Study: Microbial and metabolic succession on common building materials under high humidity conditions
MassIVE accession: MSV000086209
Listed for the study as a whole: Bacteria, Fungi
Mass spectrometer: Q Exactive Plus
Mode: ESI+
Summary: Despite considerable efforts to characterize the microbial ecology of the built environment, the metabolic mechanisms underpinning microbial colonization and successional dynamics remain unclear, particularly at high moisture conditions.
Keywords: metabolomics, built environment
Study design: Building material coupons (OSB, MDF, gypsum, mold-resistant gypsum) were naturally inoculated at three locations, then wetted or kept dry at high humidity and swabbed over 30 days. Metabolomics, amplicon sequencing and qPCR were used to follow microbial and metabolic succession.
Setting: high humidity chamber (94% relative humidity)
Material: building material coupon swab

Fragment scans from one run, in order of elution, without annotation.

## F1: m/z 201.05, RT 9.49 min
#m/z;rel. int.
55.0556;49
56.9664;47
57.0713;105
69.0714;43
71.0506;43
72.9388;70
74.0617;70
80.0511;275
81.0718;58
83.0165;52
84.9614;86
88.0774;281
95.0870;53
101.9516;124
102.0929;47
105.0715;57
108.0463;1000
113.8731;70
113.9657;105
114.9499;114
116.9657;72
123.0820;56
137.9661;251
156.0829;58

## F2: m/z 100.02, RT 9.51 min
#m/z;rel. int.
55.0560;573
55.0581;94
56.9665;1000
58.0668;65
59.0507;134
61.9845;48
72.8803;96
81.0715;123
83.0508;111
83.0873;549
89.9754;77
93.0591;118

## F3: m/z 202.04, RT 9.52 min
#m/z;rel. int.
55.0558;57
56.9663;30
57.9362;26
61.9346;24
67.0561;67
68.9987;59
72.8798;41
72.9389;53
75.0279;33
80.0511;250
81.0014;26
81.0717;68
83.0870;35
84.0825;28
84.9614;230
88.0773;26
93.0593;46
95.0517;37
101.9515;237
103.0408;52
108.0463;1000
109.0494;48
113.9658;64
114.9503;118
115.0411;52
116.9655;65
119.9625;50
129.0202;34
129.0721;50
133.0517;156
137.9665;133
141.9609;30
157.0522;118
159.9484;68
161.0147;43
175.0347;163

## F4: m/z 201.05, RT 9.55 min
#m/z;rel. int.
70.9708;80
72.8799;116
75.0915;77
80.0510;140
88.0773;137
89.9759;120
98.0430;86
102.0929;104
108.0464;1000
113.8776;106
127.9543;89
130.0663;92
130.9688;151
154.0331;111
184.2071;98

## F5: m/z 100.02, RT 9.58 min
#m/z;rel. int.
55.0557;632
56.9664;1000
59.0506;119
67.0605;81
73.9069;102
81.0902;116
83.0510;103
83.0872;545
93.0592;178

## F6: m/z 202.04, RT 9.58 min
#m/z;rel. int.
55.0557;70
56.9662;76
67.0559;51
68.9987;90
72.9387;71
80.0512;203
81.0713;33
83.0873;64
84.9613;230
87.0093;38
96.9394;76
99.0934;42
101.9517;201
103.0409;42
104.9466;36
108.0462;1000
109.0497;62
113.9653;45
114.9501;64
114.9578;50
115.0087;48
115.0407;48
116.9652;92
129.0202;37
132.9716;54
133.0521;65
137.9657;84
156.0831;56
157.0521;89
159.9487;42
160.9911;57
161.0138;64
175.0342;270
182.9640;51

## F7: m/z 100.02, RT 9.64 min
#m/z;rel. int.
55.0559;592
56.9202;45
56.9664;1000
59.0506;121
59.0620;90
71.0506;48
81.0715;134
83.0508;247
83.0874;484
89.9746;70
93.0592;119

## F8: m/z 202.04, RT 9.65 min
#m/z;rel. int.
56.9438;83
72.9385;78
80.0513;122
84.9612;159
86.0840;81
87.0092;75
101.9521;144
108.0463;1000
113.9658;109
119.9623;100
137.9667;148
157.0518;108
161.0151;87
175.0359;82

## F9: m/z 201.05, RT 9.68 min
#m/z;rel. int.
67.0559;57
69.0717;59
70.9653;36
72.8807;57
72.9387;62
80.0511;265
84.9614;107
88.0773;224
95.0877;75
96.9397;55
101.9516;78
102.0933;54
108.0462;1000
113.8722;46
113.9662;76
115.9557;45
116.9316;47
116.9659;53
130.9684;83
137.0720;49
137.9661;222
159.9480;99

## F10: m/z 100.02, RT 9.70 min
#m/z;rel. int.
55.0560;500
56.9665;1000
58.0664;73
59.0506;120
72.8788;67
79.0560;82
80.9017;71
81.0592;85
81.0719;91
83.0508;126
83.0873;488
93.0593;167

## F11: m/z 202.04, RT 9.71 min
#m/z;rel. int.
55.0558;62
67.0558;43
69.0714;48
72.9389;61
80.0513;203
84.9614;127
100.0014;49
101.9516;229
108.0462;1000
113.9660;74
114.9501;82
115.0413;65
116.9649;52
119.9625;82
133.0514;70
152.1429;57
157.0517;90
158.1694;52
160.9914;63
175.0348;108
183.9660;55

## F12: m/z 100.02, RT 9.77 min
#m/z;rel. int.
55.0559;522
56.9664;1000
59.0508;97
59.0619;79
69.0350;40
72.8792;46
81.0591;68
81.0715;79
83.0511;105
83.0873;612
93.0590;211

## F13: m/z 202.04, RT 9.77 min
#m/z;rel. int.
55.9240;75
80.0511;135
84.9615;363
101.9517;466
108.0462;1000
108.1128;72
116.9655;104
142.9787;79
157.0512;83
161.0140;101

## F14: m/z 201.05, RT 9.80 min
#m/z;rel. int.
56.9664;53
57.0713;51
71.0872;64
72.9387;79
80.0509;130
81.0715;53
88.0771;135
96.9067;57
101.9515;124
102.0935;85
106.1276;48
108.0461;1000
113.9653;84
116.1088;54
130.9683;69
137.9661;99
138.0883;55
175.0347;84

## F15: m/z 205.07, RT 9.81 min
#m/z;rel. int.
55.9360;30
57.0713;215
65.0400;29
72.8806;36
89.9787;30
93.0346;33
113.8758;39
121.0304;131
149.0254;1000
150.0286;46

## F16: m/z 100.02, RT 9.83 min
#m/z;rel. int.
53.0400;38
55.0558;685
56.9664;1000
58.0303;49
58.0667;55
59.0506;150
59.0619;76
69.0351;81
71.0508;51
72.8818;32
79.0559;58
80.0511;33
81.0590;74
81.0715;221
83.0507;175
83.0872;681
93.0591;283

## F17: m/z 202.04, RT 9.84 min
#m/z;rel. int.
71.9283;69
72.8786;68
72.9389;95
77.9829;52
80.0513;132
84.9614;94
101.9520;241
108.0462;1000
109.0493;74
113.8716;78
120.8769;73
137.9659;83
175.0347;169

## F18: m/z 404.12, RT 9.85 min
#m/z;rel. int.
51.9116;34
56.9663;41
89.9733;57
123.0464;52
146.8109;44
149.0469;1000
150.0474;265
151.0262;510
151.0439;87
153.0235;62
163.0777;69
167.0589;104
167.0728;525
169.0364;83
193.0903;76
296.8503;54
319.0849;108
360.2411;473
361.2424;410
362.2406;200
376.4508;50

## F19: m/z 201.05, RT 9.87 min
#m/z;rel. int.
51.0226;53
72.8758;62
72.8807;70
80.0515;82
84.9618;97
85.8932;64
88.0774;125
90.9168;73
95.0877;76
108.0461;1000
137.9660;78
146.9292;69

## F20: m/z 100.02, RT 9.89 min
#m/z;rel. int.
55.0559;512
56.9664;1000
58.0667;82
59.0507;100
59.0618;98
71.0508;75
81.0716;87
83.0507;68
83.0873;570
93.0591;97

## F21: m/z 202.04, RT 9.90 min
#m/z;rel. int.
56.9665;97
57.0716;30
59.9643;33
72.8807;45
80.0512;216
84.9613;209
93.0591;42
101.9518;289
108.0463;1000
108.0939;43
108.9512;40
109.0495;44
113.8790;47
113.9656;58
115.0410;62
116.9652;73
133.0518;57
133.9513;47
137.9663;96
157.0517;89
160.9909;51
167.8170;39
175.0355;73

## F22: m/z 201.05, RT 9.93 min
#m/z;rel. int.
70.1031;60
72.8791;94
80.0512;107
80.9332;60
84.9615;68
88.0775;102
89.9758;82
93.9765;59
95.0881;63
108.0463;1000

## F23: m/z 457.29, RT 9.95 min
#m/z;rel. int.
50.0296;38
56.0648;48
63.9251;45
71.0336;48
76.0311;49
98.0980;86
103.9545;62
167.0187;92
199.1023;110
200.1078;313
201.1116;84
214.1250;1000
215.1285;861
216.1315;81
244.7747;55
399.1529;88
407.4482;57
455.4818;71

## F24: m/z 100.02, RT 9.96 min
#m/z;rel. int.
55.0557;604
56.9664;1000
58.0025;82
80.9281;83
81.0715;115
83.0874;672
89.9771;103
93.0589;134
94.0343;90

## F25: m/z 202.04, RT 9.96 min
#m/z;rel. int.
53.9964;52
60.0471;45
67.0556;49
72.8787;76
72.9387;73
80.0510;261
81.9161;57
84.9613;141
93.0589;66
95.0879;51
101.9516;112
108.0463;1000
109.0491;72
114.9500;68
115.0408;102
175.0352;104

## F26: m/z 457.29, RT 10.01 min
#m/z;rel. int.
54.9426;20
89.9727;30
98.0984;125
139.0625;23
168.0214;47
198.0931;34
199.1008;121
200.1082;172
201.1128;110
212.7663;27
214.1248;1000
215.1286;843
216.1312;32
271.1838;108
272.1870;159
299.2557;31
375.6894;31
399.1507;35

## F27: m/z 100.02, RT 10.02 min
#m/z;rel. int.
53.0401;56
55.0559;841
56.9664;1000
58.0302;44
58.0668;60
59.0507;98
59.0619;67
60.0458;38
69.0351;70
71.0509;60
81.0587;56
81.0716;264
83.0508;204
83.0872;588
93.0591;324

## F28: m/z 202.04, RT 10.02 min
#m/z;rel. int.
51.8939;59
55.0554;76
80.0509;113
84.9614;187
89.9729;81
101.9518;351
102.0926;77
108.0462;1000
109.0498;114
114.9592;74
116.9652;101
160.9901;77
181.8805;84
184.0770;139

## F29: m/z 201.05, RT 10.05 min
#m/z;rel. int.
57.0713;51
61.9867;52
63.9537;48
66.0981;43
67.0560;60
69.0715;71
80.0512;138
81.0714;51
84.9615;73
88.0775;235
89.9749;91
93.0588;61
101.9516;96
106.9634;51
108.0462;1000
113.8757;67
113.9652;85
137.9663;78
175.0340;73

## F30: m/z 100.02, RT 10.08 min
#m/z;rel. int.
55.0559;597
56.9664;1000
58.0301;75
59.0508;104
59.0619;105
59.0649;49
81.0591;71
81.0717;82
83.0510;75
83.0873;579
91.9410;54
93.0591;94

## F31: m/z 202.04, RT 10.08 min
#m/z;rel. int.
80.0511;320
84.9613;170
94.9824;70
101.9518;339
108.0463;1000
114.9497;64
133.0513;82
151.0134;94
157.0517;85
175.0350;143

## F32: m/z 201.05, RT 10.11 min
#m/z;rel. int.
64.9483;47
69.0716;60
72.8806;58
75.8827;53
80.0512;116
84.9615;62
88.0773;124
89.9754;73
96.9396;126
101.9519;99
102.0935;97
108.0462;1000
113.8748;83
113.9655;78
114.9502;84
137.9666;76

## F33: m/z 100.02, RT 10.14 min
#m/z;rel. int.
55.0557;712
56.9663;1000
59.0506;160
81.8727;125
83.0511;253
83.0871;839
93.0588;204

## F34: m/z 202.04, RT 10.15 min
#m/z;rel. int.
64.9776;65
68.0384;60
72.9389;71
80.0511;155
84.9616;284
93.0588;71
101.9519;309
108.0461;1000
115.0410;65
116.9654;91
137.9658;78
156.0817;69
157.0522;95
175.0351;110

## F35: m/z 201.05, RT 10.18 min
#m/z;rel. int.
57.0713;70
72.9384;42
80.0512;104
81.0714;39
84.9614;68
88.0773;296
97.1030;46
101.9514;98
102.0930;86
108.0461;1000
113.9658;49
114.9500;45
116.1088;46
137.9665;53
159.9476;69
161.0150;54
175.0339;47

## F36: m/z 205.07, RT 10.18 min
#m/z;rel. int.
57.0714;235
65.0402;35
85.0310;36
121.0305;158
149.0252;1000
157.9831;36
171.8191;31

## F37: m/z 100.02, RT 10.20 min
#m/z;rel. int.
55.0559;719
56.9665;1000
59.0506;85
59.0617;122
79.0559;109
81.0714;135
83.0872;484
89.9749;110
93.0591;219

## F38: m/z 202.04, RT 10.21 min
#m/z;rel. int.
55.0557;27
56.9664;42
68.9988;38
72.8799;37
72.9388;49
80.0513;238
80.9090;31
81.0714;32
84.9615;214
93.0593;62
95.0874;38
101.9518;168
108.0463;1000
109.0498;49
113.8773;30
114.9502;44
114.9579;38
115.0406;45
116.9656;69
119.9625;33
129.0202;40
133.0516;59
137.9662;51
156.0830;51
160.9915;46
175.0353;164

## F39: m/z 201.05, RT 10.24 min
#m/z;rel. int.
56.9664;60
63.0188;58
71.0505;54
72.8812;99
80.0512;121
88.0772;89
89.9764;60
93.0689;69
100.8514;68
108.0462;1000
113.8772;62

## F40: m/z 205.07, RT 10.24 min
#m/z;rel. int.
56.9661;43
57.0714;133
89.9750;55
113.8747;69
121.0307;121
149.0255;1000
